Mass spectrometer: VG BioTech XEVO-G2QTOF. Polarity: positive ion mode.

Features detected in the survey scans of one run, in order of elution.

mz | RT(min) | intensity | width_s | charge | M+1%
142.961 | 14.75 | 2.7e2 | 0 | - | -
143.961 | 14.75 | 3.3e2 | 1 | - | -
145.928 | 14.77 | 2.8e2 | 1 | - | -
128.951 | 14.77 | 4.4e2 | 3 | - | -
143.960 | 14.78 | 3.9e2 | 1 | - | -
128.953 | 14.80 | 3.1e2 | 1 | - | -
130.966 | 14.81 | 4.4e2 | 3 | - | -
159.969 | 14.81 | 5.9e2 | 3 | - | -
176.972 | 14.81 | 3.0e2 | 1 | - | -
182.985 | 14.83 | 2.9e2 | 2 | - | -
176.968 | 14.84 | 2.8e2 | 1 | - | -
143.959 | 14.85 | 4.0e2 | 2 | - | -
135.945 | 14.85 | 4.0e2 | 3 | - | -
159.966 | 14.85 | 3.3e2 | 1 | - | -
145.929 | 14.86 | 2.8e2 | 4 | - | -
143.962 | 14.86 | 4.1e2 | 1 | - | -
113.964 | 14.86 | 4.2e2 | 6 | - | -
176.974 | 14.87 | 2.9e2 | 1 | - | -
182.987 | 14.88 | 3.1e2 | 1 | - | -
135.946 | 14.90 | 4.9e2 | 1 | - | -
158.004 | 14.92 | 2.9e2 | 1 | - | -
117.935 | 14.92 | 2.7e2 | 0 | - | -
176.973 | 14.93 | 3.0e2 | 1 | - | -
145.931 | 14.94 | 3.0e2 | 5 | - | -
158.003 | 14.94 | 2.9e2 | 1 | - | -
163.939 | 14.94 | 3.2e2 | 1 | - | -
113.962 | 14.96 | 3.1e2 | 2 | - | -
135.947 | 14.97 | 4.1e2 | 1 | - | -
163.944 | 14.98 | 2.9e2 | 1 | - | -
128.951 | 14.99 | 3.6e2 | 1 | - | -
